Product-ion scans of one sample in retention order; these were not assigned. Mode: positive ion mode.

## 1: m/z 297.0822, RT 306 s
less abundant (5-20%): 173.1288,227.0488,265.0176
abundant (above 20% of base peak): 225.0376,227.0206,248.9899,267.0024,281.0481,282.0536,283.0284

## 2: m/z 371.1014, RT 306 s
less abundant (5-20%): 286.0079,287.0078,300.0645,357.0640
abundant (above 20% of base peak): 285.0094,299.0607,331.2997,355.0672,356.0717,369.2782

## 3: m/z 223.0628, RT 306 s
less abundant (5-20%): 111.1119,149.0484,149.0943,153.9612,189.9858,200.9699,204.1326,207.0229,209.0151
abundant (above 20% of base peak): 223.0627

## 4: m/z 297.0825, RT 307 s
abundant (above 20% of base peak): 139.0654,151.1414,225.0389,253.2307,281.0517,281.2442,282.0459,283.0319,285.1223,297.0797

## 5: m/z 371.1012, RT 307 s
less abundant (5-20%): 95.0099,286.0062,355.3351,359.2851,371.1066
abundant (above 20% of base peak): 285.0088,331.3062,355.0744,356.0665,369.2776

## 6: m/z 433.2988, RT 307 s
less abundant (5-20%): 194.9890,197.0088,213.0059,228.9995,267.0863,283.0829,283.1071,411.2746
abundant (above 20% of base peak): 409.2784,433.3021

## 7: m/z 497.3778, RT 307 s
less abundant (5-20%): 154.0575,163.0322,208.1181,248.0139,252.1514,261.0207,475.3965,495.3178,495.3688
abundant (above 20% of base peak): 497.3838

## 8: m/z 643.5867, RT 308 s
less abundant (5-20%): 121.0116,153.0013,392.3083,408.3033,409.3116,641.5716
abundant (above 20% of base peak): 171.0120,391.3066,407.2986,643.5871

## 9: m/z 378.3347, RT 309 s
less abundant (5-20%): 89.0540,94.0253,177.0710,203.0354,306.2510,319.2247,337.1793,362.3145,367.7791
abundant (above 20% of base peak): 378.3371

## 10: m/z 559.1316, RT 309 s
less abundant (5-20%): 219.0303,223.0575,237.1120,300.0777,303.0068,311.1449,452.7135,539.4644,556.3908
abundant (above 20% of base peak): 559.1300

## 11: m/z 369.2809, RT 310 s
low abundance (below 5%): 179.0722,285.0174,299.0582,331.2988,356.0697,359.2799,367.1562
less abundant (5-20%): 355.0686
abundant (above 20% of base peak): 367.2650,369.2799

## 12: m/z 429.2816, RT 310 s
less abundant (5-20%): 153.0024,172.9907,213.0052,267.0704,398.2643,407.3065,414.2780
abundant (above 20% of base peak): 171.0111,427.2429,429.2826

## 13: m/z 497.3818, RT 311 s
low abundance (below 5%): 121.0076,197.0826,295.1118,334.2385,407.3033,476.4062,494.4890,495.3745
less abundant (5-20%): 475.3970
abundant (above 20% of base peak): 497.3823

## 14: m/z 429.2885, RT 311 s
less abundant (5-20%): 154.9882,171.0111,197.0893,199.0086,315.1247,317.2289,413.2725,427.2558
abundant (above 20% of base peak): 407.2988,429.2857

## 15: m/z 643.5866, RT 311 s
less abundant (5-20%): 155.0171,392.3033,393.3048,408.2989,640.5571,641.5684
abundant (above 20% of base peak): 171.0096,391.3073,407.3013,643.5884

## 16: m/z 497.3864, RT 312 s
low abundance (below 5%): 155.0009,293.1681,453.2361,494.3700,495.3068
less abundant (5-20%): 157.9977,211.0567,327.2450,391.3036
abundant (above 20% of base peak): 497.3846

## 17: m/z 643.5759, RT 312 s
abundant (above 20% of base peak): 153.0037,155.0146,171.0112,391.3053,392.3094,393.3048,407.2996,408.3002,640.5514,641.5655

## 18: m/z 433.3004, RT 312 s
less abundant (5-20%): 197.0108,210.9904,229.0023,267.0871,281.1026,283.0876,351.1828,410.2827,431.2876
abundant (above 20% of base peak): 433.2962

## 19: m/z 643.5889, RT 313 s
less abundant (5-20%): 121.0072,153.0003,171.0119,392.3086,408.3002,640.5508,641.5785
abundant (above 20% of base peak): 391.3062,407.3021,643.5875

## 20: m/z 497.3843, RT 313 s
less abundant (5-20%): 117.9601,125.0950,177.1298,457.2878,480.4010,494.3873,494.5787,495.3539
abundant (above 20% of base peak): 475.4013,497.3864

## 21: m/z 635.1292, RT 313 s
low abundance (below 5%): 353.2699,633.4404
less abundant (5-20%): 198.1748,304.2354,304.2626,309.2718,337.1065,407.2983
abundant (above 20% of base peak): 633.1457,635.1333

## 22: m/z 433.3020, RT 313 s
less abundant (5-20%): 194.9951,197.0094,213.0058,214.9855,267.0921,281.1076,282.1044,283.0878,431.2798
abundant (above 20% of base peak): 433.2973

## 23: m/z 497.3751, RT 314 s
low abundance (below 5%): 171.0132,268.9441,354.8058,465.1386
less abundant (5-20%): 193.1163,207.9341,337.1037,475.3952,495.3288
abundant (above 20% of base peak): 497.3809

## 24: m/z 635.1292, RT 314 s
low abundance (below 5%): 171.0115,353.2666
less abundant (5-20%): 223.0623,304.2588,305.2456,307.2665,633.4321,633.4979
abundant (above 20% of base peak): 633.1483,635.1310

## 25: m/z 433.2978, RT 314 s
less abundant (5-20%): 194.9958,197.0126,214.9831,229.0027,229.9997,232.9938,247.0142,281.1056
abundant (above 20% of base peak): 267.0895,433.2981

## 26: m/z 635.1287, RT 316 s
low abundance (below 5%): 83.0459,301.0571,304.2573,307.2596,309.2817,574.0212,598.1944
abundant (above 20% of base peak): 633.1475,633.4531,635.1326

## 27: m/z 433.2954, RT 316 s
less abundant (5-20%): 194.9937,197.0098,198.9952,230.0008,247.0166,267.0824,281.1094,283.0891
abundant (above 20% of base peak): 213.0034,433.2991

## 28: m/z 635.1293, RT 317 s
low abundance (below 5%): 215.1515,305.2445,337.1023,348.2959,506.1175,632.3867
less abundant (5-20%): 307.2629,633.4442
abundant (above 20% of base peak): 633.1534,635.1306

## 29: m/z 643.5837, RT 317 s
less abundant (5-20%): 121.0100,137.0058,152.9999,392.3108,640.5562,641.4839,641.5706
abundant (above 20% of base peak): 171.0098,391.3057,643.5877

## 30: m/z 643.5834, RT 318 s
low abundance (below 5%): 172.0125
less abundant (5-20%): 137.0052,152.9992,155.0159,171.0126,392.3091,407.2984,641.5751
abundant (above 20% of base peak): 391.3057,643.5876

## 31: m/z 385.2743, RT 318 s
less abundant (5-20%): 132.9911,144.0143,157.0275,158.0312,272.1094,349.2522,351.2614,383.2768
abundant (above 20% of base peak): 143.0107,385.2748

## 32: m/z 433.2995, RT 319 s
less abundant (5-20%): 197.0081,198.9887,213.0031,247.0080,267.0911,281.1030,283.0830,431.2817
abundant (above 20% of base peak): 229.0026,433.2986

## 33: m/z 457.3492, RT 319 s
less abundant (5-20%): 97.0643,124.0041,171.0101,223.1231,239.1140,303.1993,313.3156,414.1182
abundant (above 20% of base peak): 455.3096,457.3482

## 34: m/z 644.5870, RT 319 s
less abundant (5-20%): 121.0108,137.0052,155.0148,393.3060,641.5763,642.5727
abundant (above 20% of base peak): 171.0101,391.3070,392.3098,644.5919

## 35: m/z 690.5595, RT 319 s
abundant (above 20% of base peak): 331.3001,332.3044,366.7754,523.4053,523.9186,524.4136,524.9099,525.4039,525.9095,526.4129

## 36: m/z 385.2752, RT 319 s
less abundant (5-20%): 109.0621,128.0174,144.0151,220.2203,243.2021,257.1139,349.2590,383.2832
abundant (above 20% of base peak): 143.0118,385.2749

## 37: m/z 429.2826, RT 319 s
low abundance (below 5%): 152.9954
less abundant (5-20%): 172.9917,178.9998,228.9998,267.0934,351.1780,427.2489,427.2864,427.3151
abundant (above 20% of base peak): 429.2841

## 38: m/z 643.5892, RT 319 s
low abundance (below 5%): 155.0174,393.3068
less abundant (5-20%): 153.0011,392.3099,407.2971,641.4870
abundant (above 20% of base peak): 171.0122,391.3070,641.5724,643.5899

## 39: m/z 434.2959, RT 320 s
less abundant (5-20%): 194.9931,198.0071,214.9837,267.0894
abundant (above 20% of base peak): 197.0099,213.0061,228.9992,247.0122,281.1051,434.3011

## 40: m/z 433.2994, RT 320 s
less abundant (5-20%): 179.0004,180.9811,197.0095,213.0043,229.0027,267.0885,281.1042,283.0867,431.2818
abundant (above 20% of base peak): 433.2987

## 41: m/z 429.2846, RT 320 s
low abundance (below 5%): 213.0018,408.2993
less abundant (5-20%): 171.0079,197.0117,228.9959,267.0849,301.0940,407.3011,427.2605
abundant (above 20% of base peak): 429.2857

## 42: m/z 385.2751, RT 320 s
less abundant (5-20%): 95.0455,157.0254,326.3503,331.1652,363.0776,367.2664,383.2310,383.3314
abundant (above 20% of base peak): 143.0104,385.2784

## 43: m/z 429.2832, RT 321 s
low abundance (below 5%): 156.9957,247.0119,281.0906,408.3055
less abundant (5-20%): 171.0116,229.0046,407.3093,427.2457,427.3010
abundant (above 20% of base peak): 429.2858

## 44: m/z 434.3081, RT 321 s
abundant (above 20% of base peak): 194.9945,196.9737,197.0104,210.9859,213.0035,228.9969,267.0919,281.1073,283.0825,409.2752

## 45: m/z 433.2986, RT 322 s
low abundance (below 5%): 214.9838
less abundant (5-20%): 194.9969,197.0132,198.9916,213.0056,229.0009,267.0915,351.1845,431.2680
abundant (above 20% of base peak): 433.2986

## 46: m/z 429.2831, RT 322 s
low abundance (below 5%): 171.0062,182.9956,197.0075,232.9919,427.1953,427.2522
less abundant (5-20%): 213.0075,229.0020,427.3059
abundant (above 20% of base peak): 429.2835

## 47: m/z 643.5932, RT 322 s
low abundance (below 5%): 407.3025,641.4846
less abundant (5-20%): 137.0063,152.9997,171.0130,392.3072,393.3107,641.5725
abundant (above 20% of base peak): 391.3067,643.5882

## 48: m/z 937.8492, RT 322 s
abundant (above 20% of base peak): 194.9903,196.9749,197.0067,210.9922,212.9999,214.9828,223.0308,449.2934,461.2151,578.6052

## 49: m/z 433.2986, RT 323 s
low abundance (below 5%): 247.0107
less abundant (5-20%): 194.9973,197.0109,198.9917,213.0060,229.0008,267.0910,281.1052,431.2801
abundant (above 20% of base peak): 433.2998

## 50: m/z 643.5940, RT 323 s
low abundance (below 5%): 137.0030,172.0117
less abundant (5-20%): 153.0005,171.0123,392.3115,407.2990,641.4871,641.5720
abundant (above 20% of base peak): 391.3073,643.5880

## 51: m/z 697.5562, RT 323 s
less abundant (5-20%): 213.0037,368.2620,370.2897,408.2856,457.3005
abundant (above 20% of base peak): 367.2726,369.2791,455.3026,456.3014,697.5588

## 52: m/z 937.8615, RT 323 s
low abundance (below 5%): 196.9724,210.9800,231.0197,247.0084,463.2166
less abundant (5-20%): 198.9935,213.0093,214.0064,229.0006
abundant (above 20% of base peak): 937.8642

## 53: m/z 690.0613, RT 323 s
less abundant (5-20%): 313.2950
abundant (above 20% of base peak): 331.3027,354.2854,523.4108,523.9067,524.4097,524.9111,525.4084,525.9093,526.4010

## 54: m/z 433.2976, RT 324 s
less abundant (5-20%): 194.9952,197.0096,198.9953,213.0047,228.9994,247.0101,267.0852,281.1071,431.2851
abundant (above 20% of base peak): 433.2986

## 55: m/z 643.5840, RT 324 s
low abundance (below 5%): 407.2994
less abundant (5-20%): 137.0045,152.9998,171.0115,392.3062,408.3067,641.4765,641.5756
abundant (above 20% of base peak): 391.3045,643.5907

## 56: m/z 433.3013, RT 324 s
less abundant (5-20%): 194.9954,197.0099,198.9898,210.9893,213.0059,229.0008,247.0166,267.0885,281.1050
abundant (above 20% of base peak): 433.3000

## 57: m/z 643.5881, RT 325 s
less abundant (5-20%): 137.0045,152.9994,392.3034,393.3102,407.2969,641.4767,641.5747
abundant (above 20% of base peak): 171.0123,391.3089,643.5895

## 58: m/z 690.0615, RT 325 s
abundant (above 20% of base peak): 331.3062,355.2835,523.4109,523.9148,524.4133,524.9092,525.4104,525.9122,526.4036,645.5892

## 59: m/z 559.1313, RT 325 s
low abundance (below 5%): 223.0648,224.0646,225.0547,301.0601,357.0703,371.0999,372.1038,373.0998,374.0988
abundant (above 20% of base peak): 559.1313

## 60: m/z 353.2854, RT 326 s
less abundant (5-20%): 76.9998,95.0114,131.0850,147.0807,314.2937,332.3071,349.3121
abundant (above 20% of base peak): 313.2922,331.3032,353.2848

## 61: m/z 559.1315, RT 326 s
low abundance (below 5%): 223.0609,224.0625,301.0613,355.0696,357.0697,371.0992,372.1063,373.0978,374.0988
abundant (above 20% of base peak): 559.1318

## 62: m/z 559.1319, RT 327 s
low abundance (below 5%): 223.0623,225.0412,225.0620,301.0507,355.0739,357.0697,372.1038,373.1023,374.1006
abundant (above 20% of base peak): 559.1318

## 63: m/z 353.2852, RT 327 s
less abundant (5-20%): 76.9997,95.0104,117.0690,131.0854,314.2929
abundant (above 20% of base peak): 313.2903,331.3034,332.3080,349.3127,353.2860

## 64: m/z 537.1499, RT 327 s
less abundant (5-20%): 225.0420,373.1019
abundant (above 20% of base peak): 223.0624,285.0115,299.0600,355.0698,356.0716,357.0682,371.1018,372.0980

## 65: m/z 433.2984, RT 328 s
low abundance (below 5%): 194.9932
less abundant (5-20%): 197.0107,198.9877,213.0080,214.9860,229.0017,267.0906,281.1052,431.2848
abundant (above 20% of base peak): 433.2985

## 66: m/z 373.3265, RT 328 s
less abundant (5-20%): 95.0080,149.0553,285.0085,286.0136,313.2946,332.3098,356.0670
abundant (above 20% of base peak): 331.3025,355.0649,373.3247

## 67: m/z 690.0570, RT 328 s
abundant (above 20% of base peak): 331.3017,353.2844,354.2894,522.9153,523.4079,523.9081,524.4122,524.9134,525.4135,525.9100

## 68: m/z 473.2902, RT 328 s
less abundant (5-20%): 125.0183,171.0122,207.9344,239.1170,261.0235,431.2533,433.2982,434.2980
abundant (above 20% of base peak): 471.3594,473.2924

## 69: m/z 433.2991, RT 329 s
less abundant (5-20%): 194.9952,197.0095,214.9835,229.0018,247.0110,267.0904,281.1041,351.1860
abundant (above 20% of base peak): 213.0060,433.2988

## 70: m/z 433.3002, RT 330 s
less abundant (5-20%): 194.9953,197.0091,213.0062,229.0024,247.0130,267.0894,281.1048,351.1821,431.2818
abundant (above 20% of base peak): 433.2986

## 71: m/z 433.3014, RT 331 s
low abundance (below 5%): 283.0845,351.1853
less abundant (5-20%): 194.9921,197.0096,213.0062,229.0007,247.0130,267.0883,281.1068
abundant (above 20% of base peak): 433.2985

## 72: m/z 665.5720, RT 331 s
less abundant (5-20%): 152.9983,171.0111,359.0238,392.3075,429.0887
abundant (above 20% of base peak): 391.3049,643.5880,644.5924,645.5884,665.5715

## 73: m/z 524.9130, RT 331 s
less abundant (5-20%): 194.9802,210.1216,331.3018,332.3016,368.3048,377.2709,522.6053,522.6650,523.2700
abundant (above 20% of base peak): 523.3575

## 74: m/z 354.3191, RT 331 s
less abundant (5-20%): 75.0206,117.0700,131.0833,147.0803,314.2903,332.3075,349.3106
abundant (above 20% of base peak): 313.2939,331.3028,354.3170

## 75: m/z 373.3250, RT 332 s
less abundant (5-20%): 77.0021,149.0580,285.0126,285.2607,332.3080,349.3071,354.3174,355.0629
abundant (above 20% of base peak): 331.3032,373.3258

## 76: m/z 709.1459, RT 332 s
less abundant (5-20%): 331.3040,377.2686,523.4075,524.9124,525.9103,526.4153
abundant (above 20% of base peak): 524.4083,525.4118,707.1696,709.1508

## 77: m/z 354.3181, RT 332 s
less abundant (5-20%): 75.0197,95.0116,117.0682,131.0867,333.2983,349.3130
abundant (above 20% of base peak): 313.2936,331.3032,332.3050,354.3167

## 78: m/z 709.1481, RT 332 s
less abundant (5-20%): 331.2965,378.2669,381.3059,525.9080,526.4091
abundant (above 20% of base peak): 524.4110,524.9131,525.4097,707.1691,709.1451

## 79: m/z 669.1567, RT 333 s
abundant (above 20% of base peak): 171.0108,355.0698,391.3081,392.3048,429.0905,643.5943,644.5941,645.5916,665.5686,666.5701

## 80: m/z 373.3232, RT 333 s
low abundance (below 5%): 225.0468,285.0112,357.0679
less abundant (5-20%): 331.3003,332.3122,349.3138,354.3185,355.0724,356.0801
abundant (above 20% of base peak): 373.3260

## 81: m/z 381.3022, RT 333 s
less abundant (5-20%): 93.0306,97.0960,181.0849,254.2819,260.1835,311.2011,324.3166,359.3268,364.3206
abundant (above 20% of base peak): 381.2966

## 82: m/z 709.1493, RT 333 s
less abundant (5-20%): 332.3037,378.2685,381.3112
abundant (above 20% of base peak): 331.3030,524.4113,524.9109,525.4128,525.9064,707.1721,709.1510

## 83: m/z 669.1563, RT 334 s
less abundant (5-20%): 171.0113,356.0673,392.3144,645.5928,667.5643
abundant (above 20% of base peak): 391.3070,643.5876,644.5914,665.5670,666.5738

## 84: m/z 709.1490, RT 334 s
less abundant (5-20%): 373.0971,381.3042,524.9113,525.9094,526.4059
abundant (above 20% of base peak): 331.3033,524.4094,525.4122,707.1718,709.1459

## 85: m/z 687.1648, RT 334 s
low abundance (below 5%): 223.0637,356.2877,429.0891,525.4073,643.5933,685.6320
less abundant (5-20%): 355.2863,524.4119
abundant (above 20% of base peak): 353.2851,354.2879

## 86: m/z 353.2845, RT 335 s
less abundant (5-20%): 95.0111,117.0678,131.0850,147.0791,314.2965,332.3066,349.3139
abundant (above 20% of base peak): 313.2945,331.3035,353.2846

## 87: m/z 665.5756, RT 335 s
less abundant (5-20%): 171.0101,355.0720,392.3050,393.3044,429.0886,645.5917
abundant (above 20% of base peak): 391.3033,643.5877,644.5896,665.5687

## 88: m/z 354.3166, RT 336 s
less abundant (5-20%): 77.0008,95.0101,131.0862,314.2929,333.3096,349.3150
abundant (above 20% of base peak): 313.2932,331.3025,332.3057,354.3206

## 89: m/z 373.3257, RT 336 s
low abundance (below 5%): 330.3236,354.3085,355.3211
less abundant (5-20%): 149.0579,285.0138,332.3055,349.3132,356.0686
abundant (above 20% of base peak): 331.3035,373.3249

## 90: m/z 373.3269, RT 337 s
low abundance (below 5%): 285.0096,332.3062,355.0710
less abundant (5-20%): 95.0117,330.3172,331.3034,354.3179,355.3084,356.0691
abundant (above 20% of base peak): 373.3250

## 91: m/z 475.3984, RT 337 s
less abundant (5-20%): 239.1089,392.3058,435.3046
abundant (above 20% of base peak): 171.0115,307.1130,363.1731,419.2374,433.2948,473.2936,475.4030

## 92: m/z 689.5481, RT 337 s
abundant (above 20% of base peak): 331.2993,354.2860,355.2869,356.2919,523.4139,524.4096,524.9089,525.4088,525.9073,643.5820

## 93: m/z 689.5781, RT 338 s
less abundant (5-20%): 377.7838,523.4116,644.5880
abundant (above 20% of base peak): 331.3032,354.2836,355.2839,524.4081,524.9097,525.4039,525.9089

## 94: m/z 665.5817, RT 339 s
less abundant (5-20%): 153.0008,171.0128,359.0301,392.3016,429.0935,645.5862,646.5822
abundant (above 20% of base peak): 391.3055,643.5860,644.5900

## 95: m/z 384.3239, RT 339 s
abundant (above 20% of base peak): 99.0882,123.0191,169.0453,215.0659,338.3426,339.3431,360.7949,363.3104,367.1771,382.3360

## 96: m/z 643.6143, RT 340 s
less abundant (5-20%): 121.0084,137.0043,155.0191,389.2835,393.3049,407.3018
abundant (above 20% of base peak): 171.0123,391.3046,392.3083,641.4767

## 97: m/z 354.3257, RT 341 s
low abundance (below 5%): 76.9996,147.0805
less abundant (5-20%): 95.0115,117.0700,131.0851,314.2920,349.3131
abundant (above 20% of base peak): 313.2926,331.3025,332.3074

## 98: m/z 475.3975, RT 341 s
less abundant (5-20%): 137.0058,171.0112,307.1114,434.2951,473.3799
abundant (above 20% of base peak): 363.1716,433.3027,435.3072,473.2961,475.4016

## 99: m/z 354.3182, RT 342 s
less abundant (5-20%): 95.0114,117.0702,131.0846,147.0796,314.2950,349.3128
abundant (above 20% of base peak): 313.2922,331.3026,332.3070,354.3185

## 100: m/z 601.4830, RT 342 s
less abundant (5-20%): 180.9795,212.9968,232.9988,281.1028,286.0170,349.2045,452.8156,528.2885
abundant (above 20% of base peak): 599.4369,601.4868

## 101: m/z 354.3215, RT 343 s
less abundant (5-20%): 95.0107,131.0849,147.0816,314.2984,349.3115,350.3152
abundant (above 20% of base peak): 313.2911,331.3028,332.3069,354.3190

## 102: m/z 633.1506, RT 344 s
low abundance (below 5%): 223.0644,299.0858,355.0681,356.0740,357.0701,371.1043,372.1040,374.1011
less abundant (5-20%): 373.0984
abundant (above 20% of base peak): 633.1500

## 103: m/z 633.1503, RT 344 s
low abundance (below 5%): 223.0634,225.0573,357.0655,358.0692,371.1019,372.1024,374.0994,447.1196
less abundant (5-20%): 373.1008
abundant (above 20% of base peak): 633.1501

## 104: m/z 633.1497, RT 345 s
low abundance (below 5%): 225.0597,299.0627,355.0728,357.0671,371.1020,372.1030,374.0991,447.1154
less abundant (5-20%): 373.0994
abundant (above 20% of base peak): 633.1502

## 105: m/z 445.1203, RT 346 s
less abundant (5-20%): 91.0525,149.0424,167.0522,225.0411,361.0275,430.0926,431.0904
abundant (above 20% of base peak): 359.0297,360.0304,429.0895

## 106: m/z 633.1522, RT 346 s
low abundance (below 5%): 225.0598,298.0954,299.0658,356.0737,371.1076,372.1024,374.1052
less abundant (5-20%): 357.0699,373.0989
abundant (above 20% of base peak): 633.1498

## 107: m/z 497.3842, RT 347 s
low abundance (below 5%): 223.1183,391.3024,392.3130,490.8000,494.5719,495.2525
less abundant (5-20%): 171.0124,475.4020,476.4066
abundant (above 20% of base peak): 497.3817

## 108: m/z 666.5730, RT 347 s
less abundant (5-20%): 137.0040,171.0114,239.0944,392.3078,429.0974,645.5946
abundant (above 20% of base peak): 391.3056,643.5860,644.5908,666.5726

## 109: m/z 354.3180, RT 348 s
less abundant (5-20%): 95.0117,117.0688,131.0848,147.0808,314.2951,349.3141
abundant (above 20% of base peak): 313.2905,331.3029,332.3046,354.3196

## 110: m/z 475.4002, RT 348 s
less abundant (5-20%): 173.0066,239.1066,434.2626,434.3013
abundant (above 20% of base peak): 153.0008,171.0121,433.2923,473.2948,473.3857,475.4013

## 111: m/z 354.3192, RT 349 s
less abundant (5-20%): 76.9997,95.0103,117.0682,131.0850,147.0806,349.3152
abundant (above 20% of base peak): 313.2924,331.3032,332.3064,354.3183

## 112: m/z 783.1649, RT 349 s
less abundant (5-20%): 225.0784,355.0771,356.0656,371.1026,373.0990,373.3311,431.0877,701.5617
abundant (above 20% of base peak): 781.1895,783.1687

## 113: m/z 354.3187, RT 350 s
less abundant (5-20%): 95.0110,131.0856,147.0813,314.2958,350.3134
abundant (above 20% of base peak): 313.2914,331.3024,332.3056,349.3125,354.3187

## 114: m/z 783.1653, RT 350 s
low abundance (below 5%): 299.0590,356.0661,360.0257,372.0789,373.0966,445.1322
less abundant (5-20%): 355.0643,371.1031
abundant (above 20% of base peak): 781.1887,783.1717

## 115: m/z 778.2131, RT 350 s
abundant (above 20% of base peak): 167.0516,263.0068,297.0840,299.0619,301.0564,355.0681,359.0272,371.1035,429.0891,445.1228

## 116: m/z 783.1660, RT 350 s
low abundance (below 5%): 299.0594,430.0920,445.1207
less abundant (5-20%): 223.0559,225.0326,356.0681,357.0685,372.1023
abundant (above 20% of base peak): 781.1876,783.1671

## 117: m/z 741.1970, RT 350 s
less abundant (5-20%): 504.1040
abundant (above 20% of base peak): 299.0611,300.0634,355.0700,359.0251,371.0981,415.0364,429.0946,433.2943,503.1077

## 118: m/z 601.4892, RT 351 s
less abundant (5-20%): 117.9619,196.9810,197.0085,229.9985,233.0120,281.1019,581.3860,598.4089
abundant (above 20% of base peak): 598.8990,601.4856

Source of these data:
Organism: Homo sapiens
Mass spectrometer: maXis
Run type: standard
Dataset: DrugMetabolism
Keywords: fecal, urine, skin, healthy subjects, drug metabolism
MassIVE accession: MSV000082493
